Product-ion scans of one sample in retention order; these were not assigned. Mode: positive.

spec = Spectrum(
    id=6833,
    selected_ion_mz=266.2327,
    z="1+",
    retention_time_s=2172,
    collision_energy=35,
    peak_mz=[249.0256,247.2018],
    rel=[100,1]
)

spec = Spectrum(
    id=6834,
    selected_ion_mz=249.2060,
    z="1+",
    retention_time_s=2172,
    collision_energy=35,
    peak_mz=[174.0167,173.0764,115.9879,114.9716,176.1173,118.0341,232.0155,116.9707,136.0979,102.1117,132.8352,175.1536,189.9317,209.1756,156.9330,133.9966,241.2818,188.1703,165.8521,100.9987,207.9892,201.9690,170.1490,135.0189],
    rel=[100,49,28,25,10,8,7,7,6,4,4,4,3,2,2,2,2,2,2,2,1,1,1,1]
)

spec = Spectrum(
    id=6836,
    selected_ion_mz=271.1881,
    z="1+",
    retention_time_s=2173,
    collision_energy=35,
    peak_mz=[253.1250,252.0345,231.0534,214.2378,242.0374,228.7919,240.2528,174.1774,155.0113,244.1245,215.0679,230.1048,129.0606,211.1943,227.0977,130.1422,200.1826,203.1597,254.1565,143.1684,189.1129,99.0997,255.1576,217.1589,200.9402,131.9418,121.0856,126.1671],
    rel=[100,37,25,20,16,15,10,9,8,7,7,6,6,6,5,5,5,5,4,4,4,3,3,3,3,3,2,2]
)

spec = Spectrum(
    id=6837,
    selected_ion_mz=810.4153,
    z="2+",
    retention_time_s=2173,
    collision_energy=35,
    peak_mz=[736.5867,680.0550,1164.4299,737.6003,722.5489,801.7494,1165.4104,787.8743,680.9876,665.8585,1065.4568,788.5472,666.5912,1221.4125,1222.5560,793.1915,728.0490,1066.3258,793.9777,1166.4519,994.4158,723.5679,308.1915,538.1918,1358.5123,439.1146,456.3188,995.2872],
    rel=[100,51,19,19,14,13,13,10,9,9,8,8,7,7,6,5,5,4,4,4,4,3,2,2,2,2,2,2]
)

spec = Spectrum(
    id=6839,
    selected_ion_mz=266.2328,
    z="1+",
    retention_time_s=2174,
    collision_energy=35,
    peak_mz=[248.9747,247.1845],
    rel=[100,1]
)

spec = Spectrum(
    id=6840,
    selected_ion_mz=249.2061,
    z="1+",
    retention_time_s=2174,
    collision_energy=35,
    peak_mz=[174.1062,173.1437,114.9558,115.9163,232.0574,175.0668,175.9133,117.9802,209.1232,134.0685,101.9033,160.1387,222.0709,133.0756,204.0361,135.0101,130.9826,136.0486,233.1012],
    rel=[100,54,38,32,16,6,3,3,3,3,2,2,2,2,2,2,1,1,1]
)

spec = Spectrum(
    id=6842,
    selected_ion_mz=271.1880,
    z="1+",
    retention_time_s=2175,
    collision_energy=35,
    peak_mz=[253.2409,254.1341,250.9505,225.0134,255.0285,229.0726,214.1162,174.0767,231.0950,196.1159,134.9917,243.8384,151.0454,210.2640,235.1153,217.2054,216.2191,157.0629,223.8055,227.1477,170.9353,180.9792,169.1558,114.0087,249.0508,139.0882,213.0457,211.0871],
    rel=[100,45,23,19,18,18,15,13,10,10,9,9,5,5,4,4,4,4,4,4,3,3,3,3,3,3,2,2]
)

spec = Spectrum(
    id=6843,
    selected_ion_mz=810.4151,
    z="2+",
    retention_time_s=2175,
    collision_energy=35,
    peak_mz=[736.3357,680.0907,736.9471,1164.4523,737.6238,802.0420,1165.5028,722.5959,666.0596,681.0618,787.7976,788.4509,1221.4729,1065.4141,793.1157,723.5783,1066.5341,994.3980,1222.4661,728.0131,801.4006,794.0601,1166.5393,789.1028,456.1365,308.1961,666.9306,1223.4985],
    rel=[100,74,60,30,26,20,19,18,17,16,12,12,12,11,8,7,7,7,7,6,6,6,5,4,4,4,4,3]
)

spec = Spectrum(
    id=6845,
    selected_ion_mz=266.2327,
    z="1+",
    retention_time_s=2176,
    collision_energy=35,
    peak_mz=[248.9869,247.2034],
    rel=[100,1]
)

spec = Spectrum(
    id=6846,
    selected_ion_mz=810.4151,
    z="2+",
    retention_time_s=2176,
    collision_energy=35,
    peak_mz=[736.7189,680.2009,802.4738,737.4815,1165.4814,788.4583,801.7852,722.7399,666.4160,1164.4343,680.8701,1222.5247,1066.3901,1166.4581,1065.3208,793.6832,1221.4368,681.4852,995.3882,665.8030,308.1868,728.5051,723.5370,994.4209,727.6983,1067.5569,1223.5160,538.3957],
    rel=[100,58,47,34,22,20,18,15,13,13,12,11,9,8,7,6,5,4,4,4,4,3,3,3,3,3,2,2]
)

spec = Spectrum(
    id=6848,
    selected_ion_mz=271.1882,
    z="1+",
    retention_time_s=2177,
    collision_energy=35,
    peak_mz=[253.2019,214.2281,254.1799,229.9967,215.0735,231.0662,228.9771,239.1763,211.2285,242.2225,199.1793,225.1441,174.0778,173.0571,166.1012,226.2605,241.1841,255.2709,262.1811,269.3321,202.2547,158.1919,205.7616,192.1139,210.0611,135.0567,94.9948,101.0487],
    rel=[100,39,21,20,19,18,17,17,16,15,14,14,13,11,10,9,9,7,7,7,6,6,5,5,5,5,4,4]
)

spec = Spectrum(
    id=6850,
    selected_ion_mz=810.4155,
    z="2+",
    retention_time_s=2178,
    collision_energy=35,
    peak_mz=[736.6140,680.0754,1164.3895,737.5942,722.6647,1165.5205,681.0447,788.6358,801.5464,787.8098,1221.5431,666.5135,802.1921,665.8098,793.1697,1065.4736,1222.5554,1166.5184,727.7155,994.3256,1066.4474,308.2671,671.5451,995.4233,728.5972,456.2230,723.6276,794.0203],
    rel=[100,48,17,15,12,11,9,9,8,8,7,7,7,6,6,5,5,4,4,4,3,3,3,3,2,2,2,2]
)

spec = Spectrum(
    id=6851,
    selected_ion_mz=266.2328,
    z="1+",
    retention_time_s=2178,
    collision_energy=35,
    peak_mz=[249.0224,247.2748],
    rel=[100,2]
)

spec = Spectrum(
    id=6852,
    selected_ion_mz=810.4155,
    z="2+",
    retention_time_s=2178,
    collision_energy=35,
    peak_mz=[736.6340,680.1572,802.0234,737.4700,1164.4542,1165.4773,788.2011,722.7008,666.6096,681.0494,665.8481,1221.5209,1065.4448,1222.5239,1066.4216,802.9971,1166.5187,994.4182,789.0738,794.0742,995.4020,308.1526,723.5156,728.5333,793.4409,456.1527,1223.4777,727.7389],
    rel=[100,60,59,22,19,17,16,15,11,10,9,8,8,7,6,5,5,4,4,4,3,3,3,3,3,2,2,2]
)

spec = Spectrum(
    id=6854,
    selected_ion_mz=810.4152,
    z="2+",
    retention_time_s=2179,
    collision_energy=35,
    peak_mz=[736.5858,680.0613,737.4931,1164.4227,666.0528,1165.5115,801.7263,681.0350,787.8685,788.5938,722.4326,1221.5172,723.1922,1065.4595,793.4000,1222.6184,1166.4790,1066.4484,728.0642,994.3719,667.0471,794.2056,995.4246,456.2741,308.2377,538.2911,802.5059,1223.4147],
    rel=[100,48,20,18,13,12,11,11,10,10,10,8,7,7,6,5,5,5,4,4,4,3,2,2,2,2,2,2]
)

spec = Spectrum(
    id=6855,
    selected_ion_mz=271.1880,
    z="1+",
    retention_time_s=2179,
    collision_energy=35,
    peak_mz=[253.1281,254.2010,252.2109,242.1330,250.9032,229.0524,174.1189,149.1975,226.1636,216.1945,211.1850,225.1474,235.2444,243.1166,160.0867,240.0122,230.9820,213.9469,94.8822,244.2931,173.1234,152.0168,201.1831,131.0945,183.2357,249.7970,227.2256,255.2887],
    rel=[100,59,42,20,20,19,13,10,10,10,10,9,9,9,9,8,7,7,7,6,6,5,5,4,4,4,4,4]
)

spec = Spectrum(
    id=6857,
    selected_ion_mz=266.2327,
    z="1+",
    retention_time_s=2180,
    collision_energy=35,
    peak_mz=[249.0053,247.2489],
    rel=[100,3]
)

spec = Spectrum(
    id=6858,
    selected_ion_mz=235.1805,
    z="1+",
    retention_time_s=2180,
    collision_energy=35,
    peak_mz=[86.0548,87.0437,166.1726],
    rel=[100,59,5]
)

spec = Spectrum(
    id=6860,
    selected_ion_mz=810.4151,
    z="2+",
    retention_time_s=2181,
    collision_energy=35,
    peak_mz=[736.5493,679.8508,680.5524,737.4974,1164.4680,666.0406,787.7755,1165.5164,801.7228,788.6440,1065.4421,1221.5801,793.6888,723.1591,722.3760,727.9384,994.3384,1222.5928,1166.4507,792.8948,1066.3936,308.2747,794.6335,538.2214,657.8900,681.5867,555.3023,802.5948],
    rel=[100,34,27,22,17,15,14,13,13,11,10,7,6,6,5,5,5,5,5,4,3,3,2,2,2,2,2,2]
)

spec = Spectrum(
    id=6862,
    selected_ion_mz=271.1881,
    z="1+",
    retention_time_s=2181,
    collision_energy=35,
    peak_mz=[254.1098,253.2250,214.0138,230.9587,172.8790,174.1694,228.9852,224.9996,228.1224,251.2000,102.9991,230.0419,250.2062,205.9548,227.2133,224.0593,176.8254,234.2119,199.0649,180.7983,240.2211,255.0560,239.0676,138.0695,141.1437,114.1309,223.2515,218.9543],
    rel=[100,100,24,20,18,15,14,11,11,9,9,7,6,6,6,5,5,5,5,5,5,5,5,4,4,4,4,4]
)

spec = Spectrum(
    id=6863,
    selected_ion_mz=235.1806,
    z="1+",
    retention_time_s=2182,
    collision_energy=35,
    peak_mz=[86.0387,87.1282],
    rel=[100,6]
)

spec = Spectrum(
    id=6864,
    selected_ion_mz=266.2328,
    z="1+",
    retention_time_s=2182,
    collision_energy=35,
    peak_mz=[249.0530,248.1376,238.0827,202.0078,166.0940,225.1293,210.1929,223.1898],
    rel=[100,8,6,4,3,2,2,1]
)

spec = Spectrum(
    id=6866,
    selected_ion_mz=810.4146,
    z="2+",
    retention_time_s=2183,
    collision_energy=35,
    peak_mz=[736.5683,680.0308,737.5607,1164.4799,788.0590,722.6526,1165.5410,801.6746,666.0254,681.0572,1221.4944,1065.3979,1222.4751,788.9567,1166.5461,1066.4592,793.2016,794.2246,994.4871,308.2261,666.8987,727.7536,728.3571,995.4378,723.5607,802.5775,682.1689,671.5887],
    rel=[100,54,23,18,16,15,14,13,12,12,9,9,5,5,5,4,4,4,4,3,3,3,3,3,3,2,2,2]
)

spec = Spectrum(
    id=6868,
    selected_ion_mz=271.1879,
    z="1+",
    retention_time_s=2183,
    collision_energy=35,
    peak_mz=[253.2664,254.2688,214.2316,250.7847,241.9184,235.1180,226.1547,243.0593,239.1325,234.2593,230.9876,224.1603,229.8969,225.0002,215.2110,227.1489,159.0077,103.0432,135.0994,228.9008,223.1287,164.0394,182.8571,262.7054,213.2563,220.9970,201.1678,209.0791],
    rel=[100,57,39,33,23,22,20,19,16,16,13,13,12,12,12,12,11,11,11,9,8,7,7,7,6,5,4,4]
)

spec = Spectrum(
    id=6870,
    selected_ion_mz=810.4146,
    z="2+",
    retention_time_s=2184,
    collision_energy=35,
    peak_mz=[736.9675,680.5705,802.1795,1165.4567,736.3418,679.8361,722.9345,788.5416,1164.3940,666.5972,1222.5754,665.8898,1066.3646,1065.3750,793.7109,1166.5564,1221.4417,802.9923,1223.5876,738.0192,995.4129,801.4459,994.3259,787.9357,728.1775,308.1670,1067.3406,456.1559],
    rel=[100,51,47,20,20,18,14,14,12,9,9,8,8,7,6,6,5,5,4,4,4,3,3,3,3,3,2,2]
)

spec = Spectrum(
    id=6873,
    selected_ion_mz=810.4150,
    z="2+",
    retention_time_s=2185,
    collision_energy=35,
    peak_mz=[737.0663,736.3075,680.5455,679.7706,1164.3794,801.7279,1165.4299,787.7687,1065.4126,1221.4327,723.0466,722.4229,788.6521,666.5122,665.7950,793.6505,1222.5485,994.4194,1166.5127,1066.4949,727.9683,995.4048,308.2266,802.5279,681.5235,456.2327,792.8576,538.2914],
    rel=[100,88,46,43,27,21,19,17,14,13,13,12,12,11,10,10,8,7,7,7,6,5,5,5,4,3,3,3]
)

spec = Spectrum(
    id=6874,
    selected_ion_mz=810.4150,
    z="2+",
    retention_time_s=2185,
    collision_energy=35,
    peak_mz=[736.4501,737.0916,680.5795,679.8378,802.1020,1164.4647,1165.4995,722.6785,788.6349,787.8562,665.9855,801.4471,738.0367,1065.4108,1221.4395,1222.5056,793.7186,994.3653,1166.4932,1066.4290,308.2650,723.6506,666.9651,792.7912,728.5439,995.3812,456.1619,727.7106],
    rel=[100,60,45,36,31,27,19,17,17,15,13,11,11,10,10,8,7,6,6,6,5,4,4,4,4,3,3,3]
)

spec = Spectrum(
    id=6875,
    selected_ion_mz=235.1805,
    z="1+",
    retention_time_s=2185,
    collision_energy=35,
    peak_mz=[86.0580,87.0723],
    rel=[100,7]
)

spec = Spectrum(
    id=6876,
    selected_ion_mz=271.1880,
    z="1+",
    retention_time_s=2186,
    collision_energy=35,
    peak_mz=[253.2041,200.9876,103.0710,229.2742,235.1049,254.2559,225.1435,147.0871,157.0188,212.9426,199.2312,155.0484,227.2836,197.1704,111.1013,215.2604,170.8840,243.1629,250.8974,262.7313,239.1575,193.1686,240.2286,233.2370,228.1213,184.9173,150.9413,241.1077],
    rel=[100,14,12,10,8,7,7,6,5,5,5,4,4,4,4,4,4,3,2,2,2,2,2,2,2,2,2,2]
)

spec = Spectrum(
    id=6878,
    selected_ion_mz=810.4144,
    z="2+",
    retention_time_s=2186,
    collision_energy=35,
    peak_mz=[737.1065,736.3787,680.0671,1164.4661,666.0808,1165.4751,801.6913,681.0712,787.8199,723.0612,1065.4257,1221.5258,788.4705,793.1417,722.3619,1222.5527,1066.4851,994.3586,793.9749,1166.4546,727.6204,789.0710,667.0123,308.1914,1223.5033,456.1523,995.4003,802.5261],
    rel=[100,99,84,34,21,20,19,18,16,14,14,13,11,9,8,8,8,7,7,6,6,6,5,4,4,3,3,3]
)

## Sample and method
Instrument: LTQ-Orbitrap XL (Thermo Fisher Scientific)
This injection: a blank or control run
Study: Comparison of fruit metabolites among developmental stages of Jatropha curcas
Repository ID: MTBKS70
